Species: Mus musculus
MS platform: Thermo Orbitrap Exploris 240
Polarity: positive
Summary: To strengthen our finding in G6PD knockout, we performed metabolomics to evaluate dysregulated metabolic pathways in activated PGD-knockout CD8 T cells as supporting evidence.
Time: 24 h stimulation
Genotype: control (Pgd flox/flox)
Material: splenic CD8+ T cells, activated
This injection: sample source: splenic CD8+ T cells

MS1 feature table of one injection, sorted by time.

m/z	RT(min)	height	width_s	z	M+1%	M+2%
550.469	2.48	1.2e5	7	-	-	-
320.316	2.48	9.2e4	7	-	-	-
218.190	2.48	6.9e4	6	-	-	-
415.037	2.48	6.9e4	4	-	-	-
137.096	2.48	6.7e4	13	-	-	-
714.263	2.48	6.7e4	5	-	-	-
436.150	2.48	5.1e4	4	-	-	-
494.406	2.50	5.8e5	8	1	25	-
391.342	2.50	5.3e5	5	1	20	-
123.080	2.50	3.8e5	16	-	-	-
599.391	2.50	2.5e5	8	1	30	-
167.143	2.50	1.9e5	6	-	-	-
123.117	2.50	1.5e5	14	-	-	-
399.326	2.50	9.1e4	4	-	-	-
578.523	2.50	6.3e4	7	-	-	-
402.228	2.50	6.0e4	4	-	-	-
364.343	2.52	6.8e5	7	1	15	-
363.311	2.52	6.5e5	5	-	-	-
436.400	2.52	4.4e5	8	1	26	-
295.261	2.52	2.6e5	5	-	-	-
195.137	2.52	2.5e5	8	-	-	-
367.336	2.52	1.6e5	4	-	-	-
484.191	2.52	1.5e5	6	-	-	-
327.228	2.52	1.2e5	5	-	-	-
384.311	2.52	1.1e5	7	-	-	-
480.427	2.54	5.3e5	6	1	26	-
566.463	2.54	4.3e5	7	1	32	-
272.186	2.54	4.2e5	6	-	-	-
255.159	2.54	3.3e5	6	-	-	-
401.410	2.54	2.6e5	5	-	-	-
428.337	2.54	1.8e5	5	-	-	-
529.249	2.54	1.6e5	7	-	-	-
286.238	2.54	1.6e5	9	-	-	-
328.321	2.54	1.5e5	13	-	-	-
185.153	2.54	1.4e5	10	-	-	-
365.321	2.54	1.3e5	5	-	-	-
431.068	2.54	1.3e5	4	-	-	-
203.139	2.54	1.2e5	4	-	-	-
298.274	2.54	1.2e5	6	-	-	-
512.148	2.54	1.1e5	11	-	-	-
328.248	2.54	1.1e5	8	-	-	-
462.380	2.54	9.3e4	4	-	-	-
284.258	2.54	8.9e4	6	-	-	-
358.295	2.54	8.8e4	14	-	-	-
247.226	2.54	7.5e4	4	-	-	-
398.342	2.55	7.2e5	6	1	26	-
158.154	2.55	5.1e5	5	-	-	-
610.489	2.55	4.9e5	5	1	34	-
226.159	2.55	3.4e5	5	-	-	-
464.374	2.55	3.4e5	7	-	-	-
273.091	2.55	3.3e5	9	-	-	-
213.148	2.55	3.3e5	8	-	-	-
276.232	2.55	3.1e5	6	-	-	-
350.327	2.55	3.1e5	9	-	-	-
652.295	2.55	2.8e5	4	-	-	-
230.175	2.55	2.6e5	7	-	-	-
450.380	2.55	2.5e5	12	-	-	-
400.306	2.55	2.5e5	5	-	-	-
181.122	2.55	2.4e5	12	-	-	-
389.112	2.55	2.3e5	7	-	-	-
199.133	2.55	2.0e5	5	-	-	-
792.555	2.55	1.9e5	4	-	-	-
204.174	2.55	1.8e5	8	-	-	-
319.284	2.55	1.6e5	7	-	-	-
291.253	2.55	1.6e5	5	-	-	-
794.570	2.55	1.6e5	5	-	-	-
308.280	2.55	1.5e5	4	-	-	-
237.148	2.55	1.4e5	18	-	-	-
254.248	2.55	1.3e5	7	-	-	-
463.131	2.55	1.3e5	6	-	-	-
334.223	2.55	1.2e5	9	-	-	-
333.300	2.55	1.1e5	8	-	-	-
431.095	2.55	1.0e5	5	-	-	-
256.191	2.55	1.0e5	8	-	-	-
406.280	2.55	1.0e5	10	-	-	-
223.169	2.55	9.9e4	9	-	-	-
332.243	2.55	9.8e4	10	-	-	-
358.259	2.55	9.4e4	9	-	-	-
225.148	2.55	8.6e4	7	-	-	-
295.190	2.55	8.5e4	9	-	-	-
171.138	2.55	8.5e4	10	-	-	-
701.232	2.55	7.9e4	5	-	-	-
283.190	2.55	7.8e4	6	-	-	-
344.279	2.55	7.2e4	9	-	-	-
437.194	2.57	6.1e5	6	1	24	-
524.453	2.57	4.9e5	6	1	36	-
281.138	2.57	4.8e5	6	-	-	-
472.364	2.57	3.9e5	6	-	-	-
768.554	2.57	3.9e5	6	1	46	-
766.560	2.57	2.7e5	6	1	46	-
654.516	2.57	2.4e5	5	-	-	-
397.201	2.57	2.4e5	8	-	-	-
295.118	2.57	2.4e5	6	-	-	-
227.658	2.57	2.3e5	7	-	-	-
171.101	2.57	2.0e5	5	-	-	-
461.252	2.57	1.8e5	6	-	-	-
796.586	2.57	1.5e5	6	-	-	-
461.290	2.57	1.5e5	5	-	-	-
628.195	2.57	1.5e5	6	-	-	-
694.454	2.57	1.4e5	4	-	-	-
554.177	2.57	1.4e5	6	-	-	-
316.248	2.57	1.3e5	7	-	-	-
216.159	2.57	1.3e5	6	-	-	-
225.185	2.57	1.3e5	7	-	-	-
141.091	2.57	1.2e5	12	-	-	-
284.186	2.57	1.1e5	9	-	-	-
272.222	2.57	1.1e5	9	-	-	-
308.207	2.57	1.1e5	6	-	-	-
267.159	2.57	1.1e5	12	-	-	-
344.243	2.57	1.0e5	8	-	-	-
332.207	2.57	9.5e4	9	-	-	-
211.169	2.57	9.1e4	9	-	-	-
346.259	2.57	8.7e4	11	-	-	-
362.254	2.57	8.6e4	8	-	-	-
374.254	2.57	8.5e4	12	-	-	-
400.122	2.57	8.5e4	13	-	-	-
286.274	2.57	8.4e4	5	-	-	-
169.086	2.57	8.2e4	4	-	-	-
139.112	2.57	8.0e4	13	-	-	-
372.274	2.57	7.9e4	9	-	-	-
153.091	2.57	7.9e4	8	-	-	-
179.106	2.57	7.3e4	15	-	-	-
360.239	2.57	7.2e4	8	-	-	-
820.584	2.57	7.1e4	6	-	-	-
334.259	2.57	6.9e4	9	-	-	-
360.275	2.57	6.7e4	8	-	-	-
253.227	2.57	5.9e4	14	-	-	-
504.296	2.58	5.4e5	6	1	25	-
502.281	2.58	5.2e5	6	1	30	-
573.355	2.58	5.0e5	6	1	34	-
532.327	2.58	4.2e5	6	1	35	-
527.312	2.58	4.1e5	7	1	33	-
564.244	2.58	2.9e5	7	1	28	-
545.322	2.58	2.1e5	5	-	-	-
367.132	2.58	2.1e5	8	-	-	-
553.328	2.58	1.9e5	5	-	-	-
484.269	2.58	1.9e5	7	1	41	64
177.091	2.58	1.9e5	5	-	-	-
241.184	2.58	1.8e5	8	-	-	-
780.570	2.58	1.5e5	5	1	54	-
239.164	2.58	1.5e5	8	-	-	-
530.312	2.58	1.4e5	5	-	-	-
674.316	2.58	1.4e5	6	-	-	-
135.080	2.58	1.3e5	8	-	-	-
525.296	2.58	1.2e5	4	-	-	-
288.180	2.58	1.1e5	9	-	-	-
125.096	2.58	1.1e5	13	-	-	-
536.211	2.58	1.1e5	5	-	-	-
209.117	2.58	1.1e5	6	-	-	-
346.223	2.58	1.1e5	8	-	-	-
167.107	2.58	1.0e5	8	-	-	-
185.117	2.58	1.0e5	9	-	-	-
410.348	2.58	9.4e4	5	-	-	-
280.191	2.58	8.8e4	5	-	-	-
258.170	2.58	8.5e4	7	-	-	-
239.128	2.58	8.3e4	6	-	-	-
300.290	2.58	7.6e4	16	-	-	-
297.242	2.58	7.5e4	7	-	-	-
274.238	2.58	7.0e4	4	-	-	-
626.484	2.60	4.4e5	5	1	37	-
258.206	2.60	4.2e5	10	-	-	-
183.101	2.60	3.8e5	5	-	-	-
396.333	2.60	2.5e5	5	-	-	-
568.479	2.60	2.5e5	5	-	-	-
516.390	2.60	2.5e5	4	-	-	-
135.102	2.60	2.3e5	7	-	-	-
357.049	2.60	2.1e5	7	-	-	-
165.091	2.60	2.1e5	5	-	-	-
285.210	2.60	2.1e5	9	-	-	-
204.105	2.60	2.0e5	5	-	-	-
606.290	2.60	1.8e5	7	-	-	-
318.227	2.60	1.7e5	8	-	-	-
486.285	2.60	1.7e5	5	-	-	-
744.555	2.60	1.7e5	5	-	-	-
746.571	2.60	1.7e5	5	-	-	-
151.123	2.60	1.6e5	4	-	-	-
228.159	2.60	1.6e5	6	-	-	-
209.165	2.60	1.5e5	4	-	-	-
231.195	2.60	1.4e5	4	-	-	-
718.539	2.60	1.3e5	4	-	-	-
501.297	2.60	1.2e5	5	-	-	-
330.264	2.60	1.2e5	8	-	-	-
260.222	2.60	1.2e5	5	-	-	-
310.830	2.60	1.0e5	6	-	-	-
580.294	2.60	9.7e4	4	-	-	-
121.101	2.60	9.7e4	16	-	-	-
226.180	2.60	8.2e4	5	-	-	-
390.286	2.60	6.9e4	7	-	-	-
215.128	2.60	6.7e4	12	-	-	-
163.075	2.60	6.5e4	15	-	-	-
191.164	2.60	6.4e4	5	-	-	-
229.191	2.60	6.3e4	8	-	-	-
217.107	2.62	5.8e5	5	-	-	-
242.211	2.62	5.7e5	5	-	-	-
554.463	2.62	4.7e5	5	1	26	-
517.331	2.62	4.7e5	4	-	-	-
290.196	2.62	3.5e5	4	-	-	-
445.234	2.62	3.3e5	4	-	-	-
387.193	2.62	3.1e5	5	-	-	-
196.154	2.62	2.7e5	19	-	-	-
